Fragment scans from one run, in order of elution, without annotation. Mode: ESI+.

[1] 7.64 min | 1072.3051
weak (below 4%): 1021.2396 815.2140 799.1817 593.1551 577.1265 415.0355 297.0829 295.1036 266.9995 223.0635 221.0843 207.0318 | medium (4-15%): 519.1385 503.1072 341.0182 281.0515 | strong (15-50%): 1037.2700 445.1205 429.0894 371.1020 355.0704 | very strong (above 50% of base peak): 1072.3049

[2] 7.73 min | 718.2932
weak (below 4%): 623.2807 598.2167 358.9598 | medium (4-15%): 655.2516 633.5341 611.2740 611.2513 595.9612 | strong (15-50%): 605.4719 413.2652 185.0777 | very strong (above 50% of base peak): 718.2906 184.0740

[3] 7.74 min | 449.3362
weak (below 4%): 350.3459 | very strong (above 50% of base peak): 449.3376 59.0626

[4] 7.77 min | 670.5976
weak (below 4%): 555.3886 523.4668 442.8067 425.3223 279.1523 | medium (4-15%): 610.8260 551.5077 397.2912 | strong (15-50%): 88.1132 | very strong (above 50% of base peak): 670.5885

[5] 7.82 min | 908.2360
weak (below 4%): 521.1161 519.1390 503.1067 447.0977 415.0361 299.0632 297.0833 266.9991 223.0638 207.0330 147.0653 | medium (4-15%): 429.0881 341.0183 281.0512 | strong (15-50%): 445.1194 371.1010 355.0695 | very strong (above 50% of base peak): 908.2365

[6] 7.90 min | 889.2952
weak (below 4%): 872.2104 856.2092 715.4647 372.1006 59.0671 59.0622 | medium (4-15%): 872.2537 828.4188 | very strong (above 50% of base peak): 889.2985

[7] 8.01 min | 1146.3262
weak (below 4%): 1095.2531 889.2294 873.2025 741.1932 651.1431 577.1237 519.1379 415.0358 297.0817 295.1022 266.9985 223.0635 221.0837 | medium (4-15%): 503.1062 445.1197 341.0175 281.0507 | strong (15-50%): 1111.2858 429.0886 371.1012 355.0699 | very strong (above 50% of base peak): 1146.3214

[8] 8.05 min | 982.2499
weak (below 4%): 723.1498 519.1390 503.1200 503.0996 489.0612 415.0365 324.9826 297.0836 266.9973 223.0623 221.0926 207.0341 | medium (4-15%): 445.1193 429.0886 341.0145 281.0503 | strong (15-50%): 371.1014 355.0689 | very strong (above 50% of base peak): 982.2539

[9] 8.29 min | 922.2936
weak (below 4%): 593.1542 519.1379 503.1075 415.0338 297.0826 266.9996 223.0636 221.0831 | medium (4-15%): 429.0890 341.0176 281.0514 | strong (15-50%): 445.1197 371.1011 355.0699 | very strong (above 50% of base peak): 922.2851

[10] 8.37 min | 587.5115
weak (below 4%): 552.5324 500.2810 414.2611 413.2649 | medium (4-15%): 570.4202 552.5047 | strong (15-50%): 59.0632 | very strong (above 50% of base peak): 587.5115

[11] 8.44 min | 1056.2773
weak (below 4%): 996.5624 996.4666 996.1080 519.1369 503.1032 415.0370 297.0817 281.0498 266.9979 221.0874 207.0340 | medium (4-15%): 445.1193 429.0894 355.0694 341.0178 | strong (15-50%): 371.1019 | very strong (above 50% of base peak): 1056.2754

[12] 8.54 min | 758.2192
weak (below 4%): 741.1938 475.0008 400.9827 369.1219 326.9645 295.1031 266.9991 207.0320 147.0651 | medium (4-15%): 429.0886 415.0359 355.0699 341.0182 221.0841 | strong (15-50%): 503.1073 281.0513 | very strong (above 50% of base peak): 758.2198

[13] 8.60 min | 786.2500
weak (below 4%): 727.5269 726.1076 662.1561 601.5330 594.0926 207.9971 | medium (4-15%): 699.4882 689.5383 579.5261 | very strong (above 50% of base peak): 786.2548

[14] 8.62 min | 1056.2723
weak (below 4%): 593.1583 519.1376 503.1093 415.0363 297.0814 281.0513 266.9984 223.0629 | medium (4-15%): 445.1195 429.0886 355.0699 341.0187 | strong (15-50%): 371.1013 | very strong (above 50% of base peak): 1056.2748

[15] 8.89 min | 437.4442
weak (below 4%): 420.3279 419.3331 377.1343 377.0885 350.2135 168.0378 113.1333 102.1272 | medium (4-15%): 377.1981 280.1640 167.0353 | strong (15-50%): 350.3412 256.9638 150.0275 | very strong (above 50% of base peak): 437.4471 392.2874 149.0226 88.1129

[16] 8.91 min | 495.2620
weak (below 4%): 477.3051 301.1379 | medium (4-15%): 102.1292 | strong (15-50%): 495.2675 | very strong (above 50% of base peak): 413.2649

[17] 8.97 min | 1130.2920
weak (below 4%): 593.1562 519.1381 503.1070 415.0376 341.0171 297.0829 281.0512 266.9985 223.0630 | medium (4-15%): 445.1196 429.0877 355.0697 | strong (15-50%): 371.1011 | very strong (above 50% of base peak): 1130.2943

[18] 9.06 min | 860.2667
weak (below 4%): 842.1199 800.4891 800.4026 800.1058 764.5079 690.5675 355.0679 | medium (4-15%): 737.4464 | strong (15-50%): 800.4379 | very strong (above 50% of base peak): 860.2714

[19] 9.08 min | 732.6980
weak (below 4%): 715.5951 715.5737 715.5071 177.1100 133.0852 89.0598 | medium (4-15%): 547.3306 88.1133 | very strong (above 50% of base peak): 732.6951

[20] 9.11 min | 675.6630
weak (below 4%): 658.6376 | medium (4-15%): 675.6662 | strong (15-50%): 360.3527 | very strong (above 50% of base peak): 640.6286

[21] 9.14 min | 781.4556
weak (below 4%): 778.9651 764.6119 764.4285 764.4066 746.6562 745.4626 743.4657 728.6385 728.6004 721.4929 696.5919 476.3178 475.3309 407.4353 407.4191 389.4202 389.4008 123.9414 | medium (4-15%): 746.6163 680.6250 | very strong (above 50% of base peak): 781.4593

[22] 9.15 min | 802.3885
medium (4-15%): 739.5793 680.6237 445.1809 184.0793 | strong (15-50%): 742.6397 742.5754 741.6554 715.4876 | very strong (above 50% of base peak): 749.4775

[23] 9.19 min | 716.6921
weak (below 4%): 699.5923 609.2671 88.1136 | strong (15-50%): 59.0630 | very strong (above 50% of base peak): 716.6902

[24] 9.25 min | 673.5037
weak (below 4%): 639.6118 | strong (15-50%): 358.3376 | very strong (above 50% of base peak): 638.6124

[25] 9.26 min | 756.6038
weak (below 4%): 416.3131 397.2932 100.1128 | strong (15-50%): 696.5852 337.2407 | very strong (above 50% of base peak): 756.6058

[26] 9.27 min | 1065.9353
weak (below 4%): 681.6193 639.6205 360.3545 167.0328 | medium (4-15%): 658.6375 408.3137 279.1599 261.1466 149.0236 | strong (15-50%): 1065.9401 675.6614 | very strong (above 50% of base peak): 640.6288 391.2854

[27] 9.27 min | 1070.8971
very strong (above 50% of base peak): 1070.8937 680.6188 413.2655

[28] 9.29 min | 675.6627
weak (below 4%): 658.6392 | medium (4-15%): 675.6666 | strong (15-50%): 360.3530 | very strong (above 50% of base peak): 640.6283

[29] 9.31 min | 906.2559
weak (below 4%): 889.2310 651.1426 577.1275 503.1083 489.0533 415.0369 400.9845 369.1219 295.1032 266.9983 207.0321 147.0656 | medium (4-15%): 355.0701 341.0184 281.0514 221.0842 | strong (15-50%): 429.0891 | very strong (above 50% of base peak): 906.2582

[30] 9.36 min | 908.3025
medium (4-15%): 505.1063 503.1076 295.1032 283.0495 282.0522 266.9996 223.0824 222.0853 207.0325 147.0659 | strong (15-50%): 891.2287 356.0715 343.0162 342.0190 341.0186 281.0516 221.0847 | very strong (above 50% of base peak): 431.0878 430.0901 429.0892 357.0685 355.0706

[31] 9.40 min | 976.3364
weak (below 4%): 941.5278 916.4280 | medium (4-15%): 923.5065 914.4038 911.4923 | strong (15-50%): 88.1137 | very strong (above 50% of base peak): 976.3311

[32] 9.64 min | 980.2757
weak (below 4%): 977.1416 963.2483 725.1609 577.1248 489.0539 415.0355 400.9832 369.1214 326.9656 295.1025 266.9979 207.0318 147.0655 | medium (4-15%): 355.0696 341.0179 281.0512 221.0842 | strong (15-50%): 503.1066 429.0878 | very strong (above 50% of base peak): 980.2722

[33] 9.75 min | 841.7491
medium (4-15%): 824.6047 763.5066 737.4401 503.1048 450.3650 446.1198 445.1206 372.1026 356.0672 341.0161 297.0819 266.9996 223.0649 | strong (15-50%): 794.5522 781.4847 776.5441 764.5076 429.0891 371.1028 355.0706 281.0512 | very strong (above 50% of base peak): 841.7444

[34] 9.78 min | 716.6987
weak (below 4%): 699.5240 681.5940 681.4633 618.5100 609.2515 596.8401 594.8746 592.7817 511.3817 467.3718 446.2016 445.2066 442.3359 397.2292 356.9783 88.1139 | medium (4-15%): 59.0631 | very strong (above 50% of base peak): 716.6990

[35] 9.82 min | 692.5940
weak (below 4%): 627.3057 619.5158 611.2877 605.4878 393.3176 302.1408 205.1952 205.1257 203.1075 191.1035 177.0850 | medium (4-15%): 595.2396 581.2097 469.3755 455.3595 415.3168 414.2719 191.1782 163.1466 149.1318 | strong (15-50%): 675.5691 | very strong (above 50% of base peak): 692.5967

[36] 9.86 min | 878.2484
weak (below 4%): 818.4655 577.1147 415.0450 400.9892 369.1231 221.0826 | medium (4-15%): 519.1354 503.1111 297.0829 266.9984 223.0637 207.0316 | strong (15-50%): 445.1206 429.0872 341.0189 281.0512 | very strong (above 50% of base peak): 878.2566 371.1007 355.0707

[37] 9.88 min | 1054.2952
weak (below 4%): 1050.9259 1021.2368 799.1822 577.1248 489.0551 415.0361 400.9846 369.1215 326.9654 295.1028 266.9977 207.0317 147.0651 | medium (4-15%): 1037.2686 503.1066 429.0880 341.0175 281.0508 221.0840 | strong (15-50%): 355.0694 | very strong (above 50% of base peak): 1054.2922

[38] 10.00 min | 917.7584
weak (below 4%): 899.7640 857.7059 446.1197 342.0160 283.0488 282.0503 267.0008 | medium (4-15%): 822.4752 447.1174 445.1216 431.0858 430.0853 429.0878 373.1002 372.1011 357.0672 356.0707 341.0165 281.0508 | strong (15-50%): 371.1009 355.0687 | very strong (above 50% of base peak): 917.7620

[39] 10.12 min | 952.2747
weak (below 4%): 949.2364 905.6367 875.5916 845.4921 621.2865 371.1324 297.0923 221.0809 207.0388 | medium (4-15%): 845.5337 519.1347 503.1090 297.0750 267.0014 223.0621 | strong (15-50%): 445.1193 429.0890 341.0188 281.0528 | very strong (above 50% of base peak): 952.2692 371.1010 355.0660

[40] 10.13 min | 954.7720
medium (4-15%): 937.7380 907.6249 877.6051 847.5201 623.2975 595.2593 445.1112 431.0862 430.0934 429.0882 373.1078 372.1039 371.1077 357.0677 356.0726 341.0161 283.0522 282.0506 281.0550 | strong (15-50%): 847.5479 355.0693 | very strong (above 50% of base peak): 954.7651

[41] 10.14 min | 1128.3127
weak (below 4%): 1111.2869 651.1448 577.1259 415.0374 369.1224 341.0180 295.1034 266.9988 221.0841 207.0320 147.0660 | medium (4-15%): 503.1081 429.0891 355.0706 281.0512 | very strong (above 50% of base peak): 1128.3131

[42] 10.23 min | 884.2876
weak (below 4%): 881.4660 881.3569 824.4537 614.9182 613.8986 611.8995 610.8826 582.8480 581.8722 578.8149 | medium (4-15%): 612.8853 611.8726 581.8331 | strong (15-50%): 580.8282 579.8234 | very strong (above 50% of base peak): 884.2776

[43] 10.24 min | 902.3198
weak (below 4%): 614.8959 612.8817 598.8657 596.8550 | strong (15-50%): 613.8896 | very strong (above 50% of base peak): 902.3209 597.8588

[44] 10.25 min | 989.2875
weak (below 4%): 972.6313 503.1249 489.0605 221.0842 88.1131 73.0540 | medium (4-15%): 908.5077 907.3141 907.2859 904.2372 519.1367 503.1065 297.0819 223.0638 | strong (15-50%): 907.2516 445.1161 429.0880 371.1017 355.0708 341.0221 281.0501 | very strong (above 50% of base peak): 989.2847

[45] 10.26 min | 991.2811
weak (below 4%): 931.3112 447.1352 431.0807 357.0785 283.0463 | medium (4-15%): 931.4313 906.3266 445.1146 431.1103 430.0923 373.0980 372.1012 357.0645 355.0651 341.0160 297.0751 281.0548 | strong (15-50%): 906.2690 429.0891 371.1067 356.0727 | very strong (above 50% of base peak): 991.2762

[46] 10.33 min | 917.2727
medium (4-15%): 614.8930 611.8762 | very strong (above 50% of base peak): 613.8914 612.8849

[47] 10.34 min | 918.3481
medium (4-15%): 614.8955 612.8849 | very strong (above 50% of base peak): 918.3477 613.8896

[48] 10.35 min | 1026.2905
weak (below 4%): 948.1344 616.8925 613.9015 503.1000 429.1224 161.0995 | medium (4-15%): 941.2743 924.3037 923.2903 920.3300 445.1297 445.1145 429.0839 341.0097 281.0503 267.0000 | strong (15-50%): 925.3113 921.2957 920.2825 371.1003 355.0672 | very strong (above 50% of base peak): 1026.2795

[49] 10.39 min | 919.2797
weak (below 4%): 916.4135 | medium (4-15%): 615.9001 612.8851 | very strong (above 50% of base peak): 614.8931 613.8895

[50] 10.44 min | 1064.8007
weak (below 4%): 923.3069 519.1448 447.1201 431.0871 373.1030 369.1133 357.0760 342.0171 282.0490 223.0647 | medium (4-15%): 503.1125 446.1118 445.1236 430.0874 429.0875 372.1088 356.0712 341.0213 281.0474 | strong (15-50%): 371.1043 355.0669 | very strong (above 50% of base peak): 1064.7976

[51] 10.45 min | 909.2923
weak (below 4%): 906.3542 613.8969 612.8784 611.8765 603.8241 | medium (4-15%): 610.8707 609.8646 608.8581 607.8520 606.8439 605.8389 604.8356 | very strong (above 50% of base peak): 909.2935

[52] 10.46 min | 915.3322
weak (below 4%): 614.8938 | medium (4-15%): 613.8903 609.8638 | strong (15-50%): 612.8842 611.8779 610.8713 | very strong (above 50% of base peak): 915.3300

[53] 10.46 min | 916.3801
medium (4-15%): 614.8915 610.8708 | strong (15-50%): 613.8895 | very strong (above 50% of base peak): 612.8840 611.8772

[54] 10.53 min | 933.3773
weak (below 4%): 630.9241 627.9040 614.8924 611.8788 | medium (4-15%): 613.8910 | strong (15-50%): 629.9194 628.9130 612.8851 | very strong (above 50% of base peak): 933.3738

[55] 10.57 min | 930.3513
weak (below 4%): 895.6287 894.6068 870.5684 868.1006 845.7523 833.5257 629.9127 626.9385 624.8770 613.9008 612.8843 611.8593 610.8980 608.8544 | medium (4-15%): 628.9189 627.9036 626.8962 611.8826 610.8674 609.8644 | strong (15-50%): 625.8947 | very strong (above 50% of base peak): 930.3538

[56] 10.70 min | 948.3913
weak (below 4%): 888.5801 886.3988 863.5881 642.9445 642.9123 614.8940 613.8868 610.8694 | medium (4-15%): 645.9487 612.8842 611.8809 | strong (15-50%): 644.9416 643.9384 | very strong (above 50% of base peak): 948.3970

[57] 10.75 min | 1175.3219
weak (below 4%): 504.1038 503.1041 447.1189 446.1172 430.0846 373.0973 357.0712 342.0183 282.0491 267.0018 223.0659 221.0826 207.0347 | medium (4-15%): 445.1190 429.0869 372.1049 356.0685 341.0169 281.0506 | strong (15-50%): 371.1027 355.0698 | very strong (above 50% of base peak): 1175.3260

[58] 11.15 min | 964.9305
weak (below 4%): 947.9374 947.8223 947.7897 929.7838 929.7261 899.8021 860.7956 720.7070 691.6780 691.6321 677.5341 656.4966 655.4819 292.2338 291.2322 | medium (4-15%): 88.1128 | very strong (above 50% of base peak): 964.9216

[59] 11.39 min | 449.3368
weak (below 4%): 414.3134 404.9851 389.0290 388.9533 388.9399 387.0872 364.1357 350.3454 285.0977 102.1274 89.1176 88.1126 | strong (15-50%): 59.0628 | very strong (above 50% of base peak): 449.3406

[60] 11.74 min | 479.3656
strong (15-50%): 89.1165 | very strong (above 50% of base peak): 88.1135

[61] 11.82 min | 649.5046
strong (15-50%): 649.5054 88.1136 | very strong (above 50% of base peak): 562.4008

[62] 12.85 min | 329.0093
weak (below 4%): 312.1842 285.0060 270.1435 269.0022 242.1410 208.9665 100.9877 88.1146 | medium (4-15%): 268.9508 262.9751 107.9676 102.1287 80.9759 | strong (15-50%): 252.9988 251.0005 176.9899 174.9919 | very strong (above 50% of base peak): 98.9850

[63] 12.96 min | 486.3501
weak (below 4%): 426.0603 399.2519 316.1923 269.1065 102.1288 59.0634 | medium (4-15%): 469.4326 | strong (15-50%): 88.1129 | very strong (above 50% of base peak): 486.3558

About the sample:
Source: Rattus norvegicus
Study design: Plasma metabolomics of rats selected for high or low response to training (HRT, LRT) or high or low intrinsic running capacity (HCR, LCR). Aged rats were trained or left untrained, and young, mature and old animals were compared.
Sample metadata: material: lipid standards; method: RP LC-QTOF
Title: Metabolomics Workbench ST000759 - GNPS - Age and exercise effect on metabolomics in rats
